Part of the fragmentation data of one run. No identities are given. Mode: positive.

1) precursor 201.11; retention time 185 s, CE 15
#mz | intensity
63.99 | 32
117.00 | 41
119.00 | 35
119.00 | 26
123.65 | 36
131.02 | 100
141.03 | 35
159.05 | 73
167.94 | 31
183.14 | 27

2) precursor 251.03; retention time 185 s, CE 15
#mz | intensity
120.33 | 100
120.68 | 42
127.07 | 66
138.95 | 44
164.95 | 67
166.03 | 86
212.09 | 39
221.07 | 39

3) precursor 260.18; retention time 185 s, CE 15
#mz | intensity
84.08 | 3
85.03 | 100
86.03 | 5
99.08 | 3
129.08 | 4
144.10 | 16
162.11 | 3
201.11 | 6
260.17 | 17
260.18 | 10

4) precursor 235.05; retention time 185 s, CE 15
#mz | intensity
71.99 | 21
113.58 | 26
133.03 | 63
138.95 | 100
154.98 | 26
166.94 | 59
180.98 | 21
195.97 | 21
201.17 | 39
235.05 | 29

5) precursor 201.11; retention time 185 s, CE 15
#mz | intensity
78.98 | 26
115.02 | 56
129.03 | 26
131.01 | 52
136.97 | 22
141.03 | 23
142.47 | 100
159.04 | 81
160.04 | 29
161.04 | 33

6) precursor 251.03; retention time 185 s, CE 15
#mz | intensity
138.95 | 100
141.04 | 21

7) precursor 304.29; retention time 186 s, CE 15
#mz | intensity
74.63 | 63
95.67 | 58
97.22 | 51
151.03 | 100
152.28 | 51
176.84 | 77
185.85 | 70
195.05 | 97
253.37 | 57
294.82 | 59

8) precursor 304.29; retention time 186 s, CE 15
#mz | intensity
84.08 | 21
138.95 | 55
212.23 | 99
228.78 | 22
232.57 | 65
245.90 | 29
249.06 | 31
273.86 | 38
304.29 | 100
304.29 | 94

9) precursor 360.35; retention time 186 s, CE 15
#mz | intensity
132.83 | 13
133.20 | 15
151.51 | 15
159.09 | 17
260.15 | 14
268.28 | 14
268.30 | 40
324.45 | 15
341.25 | 18
360.35 | 100

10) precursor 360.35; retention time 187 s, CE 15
#mz | intensity
91.05 | 24
241.05 | 10
262.43 | 13
268.29 | 100
269.30 | 35
279.11 | 13
315.64 | 10
317.37 | 8
335.26 | 17
360.35 | 95

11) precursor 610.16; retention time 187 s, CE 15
#mz | intensity
147.06 | 26
221.08 | 46
266.99 | 52
267.99 | 41
281.04 | 55
355.06 | 100
356.06 | 45
357.05 | 26
400.97 | 20
524.34 | 21

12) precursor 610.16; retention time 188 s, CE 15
#mz | intensity
221.08 | 45
266.99 | 92
267.99 | 23
281.04 | 81
326.95 | 22
355.06 | 100
356.06 | 26
357.05 | 28
400.97 | 30
507.30 | 35

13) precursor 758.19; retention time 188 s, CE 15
#mz | intensity
147.06 | 26
200.98 | 19
207.03 | 23
221.08 | 25
281.04 | 100
282.04 | 29
341.01 | 40
342.01 | 18
355.06 | 19
415.02 | 26

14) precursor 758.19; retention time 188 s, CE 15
#mz | intensity
147.06 | 22
221.08 | 25
266.99 | 24
281.04 | 100
282.04 | 27
326.95 | 24
341.00 | 71
341.01 | 22
503.08 | 28
758.19 | 48

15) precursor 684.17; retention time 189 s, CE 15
#mz | intensity
147.06 | 29
207.03 | 34
221.08 | 33
341.01 | 100
342.01 | 25
343.00 | 26
355.06 | 48
429.07 | 27
429.08 | 30
431.07 | 24

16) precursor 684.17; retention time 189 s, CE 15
#mz | intensity
207.03 | 34
221.08 | 27
266.99 | 35
341.01 | 100
342.01 | 30
343.00 | 20
355.06 | 37
356.06 | 16
429.07 | 68
431.07 | 15

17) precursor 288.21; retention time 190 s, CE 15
#mz | intensity
69.93 | 50
85.03 | 67
85.03 | 96
98.71 | 59
122.96 | 58
144.10 | 100
153.51 | 53
176.34 | 56
211.64 | 68
231.28 | 64

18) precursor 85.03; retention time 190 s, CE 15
#mz | intensity
51.83 | 100

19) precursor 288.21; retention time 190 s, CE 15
#mz | intensity
85.03 | 69
85.03 | 85
127.11 | 17
144.10 | 28
176.02 | 25
221.17 | 21
222.93 | 26
240.72 | 17
271.55 | 20
288.21 | 100

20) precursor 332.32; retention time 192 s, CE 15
#mz | intensity
91.05 | 18
136.46 | 3
137.69 | 3
138.95 | 6
142.76 | 3
240.26 | 54
241.27 | 5
281.10 | 6
314.15 | 3
332.32 | 100

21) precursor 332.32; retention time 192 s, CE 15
#mz | intensity
91.05 | 24
136.97 | 4
140.97 | 4
190.98 | 7
216.99 | 4
219.01 | 4
240.26 | 66
241.26 | 8
300.57 | 5
332.32 | 100

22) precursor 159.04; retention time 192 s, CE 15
#mz | intensity
87.05 | 100
113.00 | 62
117.00 | 59
128.02 | 52

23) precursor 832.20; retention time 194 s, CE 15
#mz | intensity
147.06 | 27
221.08 | 55
266.99 | 33
281.04 | 53
282.05 | 18
341.00 | 18
355.06 | 100
356.06 | 35
464.25 | 20
832.20 | 37

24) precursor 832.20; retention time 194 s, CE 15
#mz | intensity
147.06 | 19
207.03 | 21
221.08 | 39
266.99 | 33
281.04 | 67
341.01 | 35
355.06 | 100
356.06 | 30
357.05 | 20
415.02 | 13

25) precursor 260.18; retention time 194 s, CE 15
#mz | intensity
73.88 | 5
85.03 | 100
86.03 | 10
93.03 | 31
100.55 | 6
144.10 | 14
214.58 | 4
230.67 | 6
260.17 | 12
260.18 | 6

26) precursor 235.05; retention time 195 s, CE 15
#mz | intensity
72.69 | 42
75.70 | 67
114.11 | 36
116.71 | 29
137.62 | 33
145.65 | 29
146.03 | 37
212.19 | 62
219.87 | 39
235.05 | 100

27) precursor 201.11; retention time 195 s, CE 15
#mz | intensity
67.06 | 42
78.98 | 46
86.01 | 24
101.00 | 34
111.02 | 86
113.01 | 21
117.00 | 92
118.15 | 24
123.02 | 54
159.04 | 100

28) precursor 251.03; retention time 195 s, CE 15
#mz | intensity
52.18 | 21
80.53 | 21
138.95 | 69
156.96 | 34
202.09 | 43
229.94 | 100
235.11 | 27
251.18 | 41

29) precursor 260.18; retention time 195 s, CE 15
#mz | intensity
84.08 | 3
84.08 | 4
85.03 | 100
143.95 | 3
144.10 | 11
144.36 | 3
163.28 | 3
191.96 | 5
201.11 | 5
260.18 | 17

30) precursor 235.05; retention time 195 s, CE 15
#mz | intensity
59.06 | 100
75.11 | 28
111.09 | 25
138.94 | 40
166.98 | 70
219.09 | 36
235.05 | 28

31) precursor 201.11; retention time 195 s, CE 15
#mz | intensity
74.10 | 28
78.99 | 91
85.01 | 97
85.03 | 37
86.99 | 42
113.00 | 28
115.02 | 78
117.00 | 41
131.01 | 24
160.04 | 100

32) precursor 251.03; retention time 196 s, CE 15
#mz | intensity
69.49 | 100
76.55 | 39
139.08 | 44
141.16 | 29
155.45 | 64
180.14 | 23
194.97 | 30
249.07 | 32

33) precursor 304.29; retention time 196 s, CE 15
#mz | intensity
63.50 | 60
72.95 | 60
79.13 | 47
91.05 | 100
174.93 | 45
212.23 | 59
212.23 | 88
248.96 | 54
273.46 | 51
304.29 | 60

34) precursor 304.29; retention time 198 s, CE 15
#mz | intensity
51.38 | 41
91.06 | 100
139.11 | 93
190.02 | 26
202.98 | 32
212.23 | 46
212.24 | 100
212.67 | 44
304.28 | 27
304.29 | 41

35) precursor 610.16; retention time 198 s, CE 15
#mz | intensity
128.95 | 22
147.06 | 30
221.08 | 52
266.99 | 62
281.04 | 39
281.05 | 20
355.06 | 100
356.06 | 23
357.06 | 37
400.97 | 19

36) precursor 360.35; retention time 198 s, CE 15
#mz | intensity
66.52 | 13
91.05 | 38
190.96 | 10
268.28 | 9
268.29 | 65
269.29 | 14
285.14 | 15
292.81 | 25
336.13 | 13
360.35 | 100

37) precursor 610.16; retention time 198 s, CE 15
#mz | intensity
221.07 | 18
221.08 | 25
265.01 | 17
266.99 | 47
281.04 | 38
355.06 | 100
356.06 | 20
356.06 | 22
357.05 | 36
610.16 | 17

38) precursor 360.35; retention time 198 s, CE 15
#mz | intensity
91.05 | 24
216.97 | 7
220.97 | 7
223.08 | 7
240.26 | 6
268.29 | 75
269.30 | 9
310.59 | 7
314.15 | 7
360.35 | 100

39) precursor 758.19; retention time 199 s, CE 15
#mz | intensity
147.06 | 19
207.03 | 16
221.08 | 11
266.99 | 11
281.04 | 100
282.04 | 19
341.01 | 33
355.06 | 11
429.07 | 20
758.19 | 30

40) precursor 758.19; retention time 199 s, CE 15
#mz | intensity
207.03 | 31
221.08 | 22
266.99 | 19
281.04 | 100
282.04 | 18
326.95 | 18
341.00 | 57
429.07 | 26
503.09 | 21
758.19 | 44

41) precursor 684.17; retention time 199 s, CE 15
#mz | intensity
147.06 | 19
207.03 | 34
221.08 | 33
341.01 | 100
342.01 | 52
355.06 | 50
356.06 | 23
429.07 | 59
430.07 | 25
684.17 | 38

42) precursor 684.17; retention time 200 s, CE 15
#mz | intensity
207.03 | 49
221.08 | 45
266.99 | 38
281.04 | 35
341.01 | 100
342.01 | 56
343.01 | 35
355.06 | 49
429.07 | 72
684.17 | 34

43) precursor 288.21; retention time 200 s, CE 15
#mz | intensity
55.44 | 42
85.03 | 52
85.03 | 62
86.21 | 39
95.00 | 60
102.18 | 100
122.83 | 47
144.10 | 51
165.13 | 53
228.45 | 41

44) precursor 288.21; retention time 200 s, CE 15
#mz | intensity
85.03 | 100
86.03 | 7
99.24 | 8
138.95 | 9
144.10 | 30
167.10 | 5
248.98 | 14
250.96 | 6
283.73 | 9
288.21 | 12

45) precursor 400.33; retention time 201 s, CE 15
#mz | intensity
90.91 | 71
159.17 | 62
186.78 | 86
260.85 | 90
266.09 | 63
286.29 | 68
324.72 | 95
332.29 | 72
392.08 | 100
400.34 | 62

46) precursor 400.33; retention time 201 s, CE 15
#mz | intensity
123.12 | 17
142.93 | 43
202.69 | 21
266.73 | 27
276.35 | 35
302.14 | 29
341.25 | 20
345.45 | 22
395.46 | 19
400.33 | 100

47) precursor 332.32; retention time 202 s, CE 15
#mz | intensity
65.95 | 6
91.05 | 41
138.95 | 18
201.00 | 5
219.01 | 8
231.27 | 7
240.26 | 62
241.27 | 9
261.05 | 5
332.32 | 100

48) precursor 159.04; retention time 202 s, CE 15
#mz | intensity
87.53 | 24
117.00 | 39
131.02 | 49
131.47 | 100
134.38 | 34

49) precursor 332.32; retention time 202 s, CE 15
#mz | intensity
91.05 | 18
138.95 | 8
146.99 | 2
176.96 | 4
190.98 | 4
194.97 | 6
240.26 | 58
241.26 | 5
241.27 | 4
332.32 | 100

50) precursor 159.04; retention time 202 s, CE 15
#mz | intensity
89.01 | 100
109.11 | 41
111.03 | 54
115.02 | 98
117.00 | 49

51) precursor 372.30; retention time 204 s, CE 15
#mz | intensity
52.33 | 48
58.09 | 63
111.27 | 49
120.84 | 63
138.53 | 100
146.48 | 47
155.33 | 49
163.48 | 63
169.24 | 45
352.10 | 51

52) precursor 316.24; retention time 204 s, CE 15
#mz | intensity
61.83 | 100
64.34 | 47
85.03 | 70
210.61 | 43
225.36 | 54
231.31 | 44
236.94 | 46
252.50 | 33
270.83 | 34
295.19 | 86

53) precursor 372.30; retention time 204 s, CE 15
#mz | intensity
87.92 | 21
93.92 | 20
118.49 | 51
220.92 | 20
246.91 | 29
308.28 | 27
326.96 | 47
354.37 | 27
364.68 | 30
372.29 | 100

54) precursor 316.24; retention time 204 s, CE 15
#mz | intensity
85.03 | 36
100.19 | 31
115.41 | 28
120.55 | 48
155.02 | 28
244.48 | 41
252.79 | 37
277.97 | 67
287.27 | 46
300.90 | 100

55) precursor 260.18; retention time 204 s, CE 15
#mz | intensity
69.20 | 8
73.76 | 9
75.27 | 9
85.03 | 100
144.10 | 20
154.28 | 6
156.44 | 6
189.89 | 6
201.11 | 17
260.18 | 31

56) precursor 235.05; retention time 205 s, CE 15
#mz | intensity
90.22 | 43
115.43 | 46
147.20 | 39
151.11 | 50
156.96 | 100
159.04 | 45
172.97 | 72
193.13 | 44
234.88 | 74
235.05 | 72

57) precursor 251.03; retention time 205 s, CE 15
#mz | intensity
117.63 | 100
138.95 | 57
139.24 | 57
174.34 | 93
210.02 | 50
229.69 | 67

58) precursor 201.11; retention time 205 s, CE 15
#mz | intensity
78.99 | 24
99.02 | 20
101.01 | 37
117.00 | 79
129.04 | 27
131.01 | 90
159.04 | 100
159.05 | 31
161.15 | 41
178.26 | 37

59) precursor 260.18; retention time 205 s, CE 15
#mz | intensity
84.99 | 3
85.03 | 100
85.08 | 4
86.03 | 6
87.03 | 5
129.08 | 4
144.10 | 24
201.11 | 6
202.11 | 5
260.18 | 40

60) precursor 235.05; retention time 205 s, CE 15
#mz | intensity
59.06 | 64
83.05 | 100
95.06 | 58
158.95 | 51
176.73 | 53
193.14 | 73
217.05 | 82
218.15 | 60
218.70 | 69
219.01 | 51

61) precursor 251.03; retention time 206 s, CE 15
#mz | intensity
61.25 | 40
124.95 | 28
138.95 | 75
167.13 | 100
193.10 | 60
196.07 | 39

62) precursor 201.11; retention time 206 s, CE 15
#mz | intensity
117.00 | 11
128.03 | 13
129.03 | 15
131.01 | 19
131.01 | 35
131.19 | 12
141.03 | 14
142.04 | 100
147.04 | 33
188.07 | 13

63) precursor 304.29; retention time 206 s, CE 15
#mz | intensity
74.85 | 56
75.31 | 54
89.00 | 86
105.49 | 73
126.99 | 53
221.41 | 64
261.95 | 47
282.66 | 51
283.66 | 50
304.29 | 100

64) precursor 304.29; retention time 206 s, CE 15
#mz | intensity
75.74 | 59
91.05 | 22
131.99 | 35
153.43 | 22
208.99 | 24
212.23 | 83
253.58 | 23
293.23 | 31
304.29 | 55
304.29 | 100

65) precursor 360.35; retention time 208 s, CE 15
#mz | intensity
86.60 | 16
91.05 | 27
93.00 | 17
128.23 | 24
168.77 | 20
203.91 | 19
228.09 | 16
268.29 | 53
316.16 | 21
360.35 | 100

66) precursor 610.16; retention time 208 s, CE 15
#mz | intensity
73.05 | 19
221.08 | 26
222.08 | 15
266.99 | 62
267.99 | 26
281.04 | 44
355.06 | 100
356.05 | 12
400.97 | 24
610.16 | 12

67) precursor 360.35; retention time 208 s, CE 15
#mz | intensity
91.05 | 8
91.05 | 16
102.03 | 17
260.00 | 6
268.29 | 40
268.29 | 15
269.29 | 11
309.50 | 7
321.73 | 7
360.35 | 100

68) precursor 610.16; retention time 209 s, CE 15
#mz | intensity
73.05 | 24
147.06 | 22
221.08 | 56
221.08 | 34
266.99 | 73
281.04 | 57
355.06 | 100
356.06 | 51
357.05 | 27
400.97 | 20

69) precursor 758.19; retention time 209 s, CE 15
#mz | intensity
147.06 | 25
281.04 | 100
282.04 | 32
326.95 | 15
341.00 | 37
341.01 | 13
355.06 | 18
416.03 | 12
429.07 | 24
758.19 | 27

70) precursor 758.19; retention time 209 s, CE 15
#mz | intensity
147.06 | 23
221.08 | 31
281.04 | 100
282.04 | 45
341.00 | 34
342.00 | 32
355.06 | 18
429.07 | 16
503.09 | 31
758.19 | 24

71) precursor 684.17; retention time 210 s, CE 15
#mz | intensity
147.06 | 25
207.03 | 35
221.08 | 32
266.99 | 32
341.00 | 100
342.01 | 35
355.06 | 29
356.06 | 21
429.07 | 39
430.07 | 59

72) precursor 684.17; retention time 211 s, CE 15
#mz | intensity
147.06 | 22
207.03 | 53
221.08 | 38
266.99 | 28
281.04 | 22
341.00 | 100
342.00 | 36
355.06 | 22
429.07 | 43
430.07 | 26

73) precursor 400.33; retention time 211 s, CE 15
#mz | intensity
85.03 | 20
95.08 | 3
95.69 | 4
144.10 | 7
144.21 | 3
296.89 | 3
303.72 | 3
341.26 | 7
386.20 | 4
400.33 | 100

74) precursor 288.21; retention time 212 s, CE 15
#mz | intensity
52.21 | 17
85.03 | 100
85.13 | 24
144.10 | 33
157.55 | 24
158.97 | 13
169.42 | 18
188.03 | 39
248.99 | 16
288.21 | 58

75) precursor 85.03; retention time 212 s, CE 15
#mz | intensity
66.10 | 100

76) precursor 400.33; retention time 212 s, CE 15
#mz | intensity
85.03 | 3
85.03 | 13
95.09 | 2
109.10 | 2
144.10 | 7
341.25 | 5
341.26 | 3
342.25 | 3
342.26 | 2
400.33 | 100

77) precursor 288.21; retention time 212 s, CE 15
#mz | intensity
68.35 | 29
84.08 | 40
85.03 | 43
85.03 | 85
144.10 | 40
145.10 | 33
178.96 | 28
252.96 | 49
271.13 | 35
288.21 | 100

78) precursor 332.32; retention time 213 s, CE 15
#mz | intensity
91.05 | 10
98.71 | 6
138.88 | 8
180.34 | 6
203.94 | 6
214.15 | 6
219.01 | 6
240.26 | 54
241.26 | 14
332.32 | 100

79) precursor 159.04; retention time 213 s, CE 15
#mz | intensity
53.04 | 86
82.57 | 73
85.01 | 59
101.01 | 88
103.02 | 73
104.02 | 100
110.70 | 63
113.23 | 59
123.02 | 47
154.25 | 59

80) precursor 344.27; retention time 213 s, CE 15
#mz | intensity
94.06 | 62
112.28 | 69
119.66 | 75
123.09 | 100
130.27 | 67
199.06 | 62
213.31 | 73
241.10 | 81
330.13 | 71
344.26 | 97

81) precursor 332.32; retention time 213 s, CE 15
#mz | intensity
91.05 | 23
138.95 | 7
162.98 | 5
190.98 | 4
194.97 | 4
219.01 | 11
240.26 | 54
241.27 | 8
296.15 | 4
332.32 | 100

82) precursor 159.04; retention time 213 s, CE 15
#mz | intensity
62.99 | 100
86.39 | 44
113.04 | 44
115.38 | 41
131.01 | 41
159.05 | 71

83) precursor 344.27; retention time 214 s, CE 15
#mz | intensity
84.08 | 66
105.07 | 85
113.10 | 40
123.09 | 51
136.08 | 75
165.12 | 100
285.13 | 57
330.93 | 67
344.26 | 86
344.27 | 42

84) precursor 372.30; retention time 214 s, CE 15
#mz | intensity
85.03 | 29
96.36 | 5
97.45 | 4
145.77 | 4
211.20 | 5
230.22 | 5
313.22 | 11
324.61 | 4
336.61 | 6
372.30 | 100

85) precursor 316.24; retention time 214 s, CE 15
#mz | intensity
85.03 | 96
85.07 | 41
106.98 | 59
135.62 | 50
137.28 | 35
255.76 | 36
267.21 | 41
279.16 | 51
316.23 | 100
316.24 | 62

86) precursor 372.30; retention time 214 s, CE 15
#mz | intensity
84.08 | 3
85.03 | 58
109.10 | 3
129.07 | 4
144.10 | 13
313.22 | 7
313.23 | 5
314.23 | 6
338.51 | 3
372.30 | 100

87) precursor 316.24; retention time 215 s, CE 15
#mz | intensity
85.03 | 44
110.07 | 21
144.10 | 76
145.10 | 37
198.49 | 53
221.01 | 39
271.12 | 20
316.24 | 100

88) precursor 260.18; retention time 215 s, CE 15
#mz | intensity
85.03 | 100
87.96 | 6
99.08 | 6
104.94 | 6
144.10 | 13
151.10 | 6
162.75 | 7
236.54 | 6
260.18 | 7
260.18 | 17

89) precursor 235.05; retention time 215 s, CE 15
#mz | intensity
103.89 | 28
119.00 | 36
121.17 | 34
148.70 | 35
164.12 | 22
165.14 | 75
213.36 | 20
219.01 | 47
225.54 | 57
235.05 | 100

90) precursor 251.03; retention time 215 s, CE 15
#mz | intensity
62.22 | 97
69.69 | 24
138.95 | 44
139.95 | 34
139.99 | 35
146.92 | 26
156.96 | 100
244.21 | 29
248.80 | 32
251.07 | 39

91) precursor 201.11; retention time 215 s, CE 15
#mz | intensity
69.03 | 42
85.01 | 25
117.04 | 36
131.01 | 60
131.03 | 43
133.01 | 25
159.04 | 30
159.05 | 26
160.04 | 31
161.04 | 100

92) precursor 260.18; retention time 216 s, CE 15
#mz | intensity
84.08 | 4
85.03 | 100
85.09 | 3
86.03 | 5
89.06 | 5
99.08 | 4
129.08 | 4
144.10 | 18
201.11 | 5
260.18 | 28

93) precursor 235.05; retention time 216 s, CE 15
#mz | intensity
119.14 | 72
136.09 | 51
138.95 | 87
138.95 | 28
139.95 | 100
152.48 | 68
220.90 | 77
224.32 | 49

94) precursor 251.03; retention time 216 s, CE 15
#mz | intensity
129.21 | 25
142.96 | 20
166.03 | 100
176.22 | 20
180.95 | 19
203.00 | 21
207.03 | 40
221.07 | 18
224.07 | 21
235.05 | 20

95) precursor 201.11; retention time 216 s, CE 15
#mz | intensity
62.99 | 100
78.99 | 37
85.03 | 49
90.00 | 30
102.09 | 33
104.02 | 24
117.00 | 39
129.03 | 30
141.04 | 30
159.04 | 42

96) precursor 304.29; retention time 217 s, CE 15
#mz | intensity
91.05 | 42
129.63 | 31
168.04 | 30
188.74 | 32
212.23 | 64
220.90 | 28
258.09 | 42
281.01 | 53
293.03 | 34
304.29 | 100

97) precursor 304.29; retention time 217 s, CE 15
#mz | intensity
58.07 | 10
77.61 | 13
91.05 | 29
120.07 | 17
177.52 | 26
212.23 | 65
215.39 | 20
242.69 | 11
248.80 | 19
304.29 | 100

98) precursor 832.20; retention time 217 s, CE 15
#mz | intensity
73.05 | 26
147.06 | 27
221.08 | 38
281.04 | 67
283.04 | 18
341.00 | 17
342.00 | 17
355.06 | 100
356.06 | 40
832.19 | 17

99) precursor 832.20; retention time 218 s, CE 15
#mz | intensity
147.06 | 17
207.03 | 17
221.08 | 51
266.99 | 29
281.04 | 76
341.01 | 25
355.06 | 100
356.06 | 31
400.97 | 17
832.21 | 18

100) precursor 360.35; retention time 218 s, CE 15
#mz | intensity
53.20 | 14
55.28 | 11
136.82 | 12
173.97 | 10
267.61 | 11
268.29 | 40
302.63 | 19
327.96 | 11
355.71 | 10
360.35 | 100

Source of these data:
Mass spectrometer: Waters SYNAPT G2-S
